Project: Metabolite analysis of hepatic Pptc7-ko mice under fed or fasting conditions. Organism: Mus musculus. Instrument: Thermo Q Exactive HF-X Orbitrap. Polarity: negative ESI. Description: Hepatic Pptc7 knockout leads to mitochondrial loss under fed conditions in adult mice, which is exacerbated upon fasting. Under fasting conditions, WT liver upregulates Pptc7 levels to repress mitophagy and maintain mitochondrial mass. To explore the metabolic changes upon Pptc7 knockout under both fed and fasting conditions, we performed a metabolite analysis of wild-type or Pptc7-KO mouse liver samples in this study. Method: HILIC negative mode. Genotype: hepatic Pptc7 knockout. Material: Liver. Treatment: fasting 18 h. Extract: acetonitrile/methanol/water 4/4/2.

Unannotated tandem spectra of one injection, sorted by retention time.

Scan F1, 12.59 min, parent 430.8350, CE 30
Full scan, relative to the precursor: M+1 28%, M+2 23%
314.873 <3.7>
412.825 <100.0>

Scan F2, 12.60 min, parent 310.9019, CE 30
232.924 <2.2>
274.881 <100.0>
292.892 <56.8>

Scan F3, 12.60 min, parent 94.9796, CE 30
76.969 <100.0>
94.980 <28.5>

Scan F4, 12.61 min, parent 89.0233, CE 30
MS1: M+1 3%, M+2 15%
66.052 <0.7>
71.013 <2.3>
87.008 <1.6>
89.023 <100.0>

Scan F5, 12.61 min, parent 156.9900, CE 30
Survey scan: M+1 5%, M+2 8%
59.013 <100.0>

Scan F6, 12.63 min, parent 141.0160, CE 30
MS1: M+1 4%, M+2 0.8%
57.624 <4.8>
59.013 <100.0>
69.113 <4.6>
70.013 <4.8>
77.511 <5.5>
79.195 <4.9>
80.334 <5.2>
95.116 <4.9>
96.180 <5.8>

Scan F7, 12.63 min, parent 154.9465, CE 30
59.013 <100.0>
136.936 <2.8>
154.947 <29.2>

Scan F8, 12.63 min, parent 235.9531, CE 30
61.987 <100.0>
217.909 <4.1>

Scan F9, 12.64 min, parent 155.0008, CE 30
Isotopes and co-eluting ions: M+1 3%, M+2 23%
59.013 <100.0>
136.936 <3.0>

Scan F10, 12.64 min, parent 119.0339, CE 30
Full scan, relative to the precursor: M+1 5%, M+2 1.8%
59.013 <100.0>
85.886 <49.9>
100.051 <39.7>
106.132 <43.3>

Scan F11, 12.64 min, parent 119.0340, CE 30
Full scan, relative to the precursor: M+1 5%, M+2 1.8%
52.035 <76.5>
62.342 <78.6>
70.839 <78.8>
71.615 <96.5>
74.845 <90.0>
89.427 <100.0>
93.818 <79.1>
103.832 <87.2>
107.418 <73.0>
110.679 <76.2>

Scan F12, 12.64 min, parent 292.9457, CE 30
232.924 <28.1>
274.881 <100.0>

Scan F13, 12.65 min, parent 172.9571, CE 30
154.946 <100.0>
172.957 <12.8>

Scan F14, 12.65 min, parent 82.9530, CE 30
66.958 <3.7>
82.953 <100.0>

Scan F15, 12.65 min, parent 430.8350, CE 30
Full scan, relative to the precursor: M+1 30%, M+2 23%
314.873 <3.0>
412.825 <100.0>

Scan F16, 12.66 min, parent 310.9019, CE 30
232.924 <2.4>
274.881 <100.0>
292.891 <55.6>

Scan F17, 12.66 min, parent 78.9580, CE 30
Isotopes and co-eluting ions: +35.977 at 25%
78.913 <1.0>
78.918 <1.3>
78.958 <100.0>

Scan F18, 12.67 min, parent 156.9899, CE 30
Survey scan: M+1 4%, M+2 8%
59.013 <100.0>

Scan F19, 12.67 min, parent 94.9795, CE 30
76.969 <100.0>
94.980 <28.4>

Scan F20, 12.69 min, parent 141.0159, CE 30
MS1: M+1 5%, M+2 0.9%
59.013 <100.0>
81.962 <4.3>
84.896 <4.4>
131.966 <5.7>

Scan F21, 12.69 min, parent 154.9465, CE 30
59.013 <100.0>
136.936 <2.2>
154.946 <25.5>

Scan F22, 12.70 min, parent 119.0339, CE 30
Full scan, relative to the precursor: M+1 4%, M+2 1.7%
61.987 <68.1>
85.882 <56.3>
94.029 <100.0>
105.903 <52.4>

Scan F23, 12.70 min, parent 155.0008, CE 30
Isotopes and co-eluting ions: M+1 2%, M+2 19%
58.983 <2.5>
59.013 <100.0>
136.936 <2.9>

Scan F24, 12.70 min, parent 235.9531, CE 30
61.987 <100.0>
217.909 <4.0>

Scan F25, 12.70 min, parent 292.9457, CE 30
232.924 <27.3>
274.881 <100.0>

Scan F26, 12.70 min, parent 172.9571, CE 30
154.947 <100.0>
172.957 <13.5>

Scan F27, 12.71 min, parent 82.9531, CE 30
66.958 <3.5>
82.953 <100.0>

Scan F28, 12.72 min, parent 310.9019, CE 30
232.924 <2.4>
274.881 <100.0>
292.891 <57.3>

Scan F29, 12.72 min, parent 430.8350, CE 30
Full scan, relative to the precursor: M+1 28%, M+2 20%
314.873 <2.8>
412.825 <100.0>

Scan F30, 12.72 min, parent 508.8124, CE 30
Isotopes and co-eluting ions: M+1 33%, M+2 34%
112.873 <1.0>
128.913 <0.9>
136.164 <1.0>
139.893 <1.0>
176.892 <0.9>
227.012 <1.9>
412.825 <4.7>
490.802 <36.7>
490.842 <1.8>
508.812 <100.0>
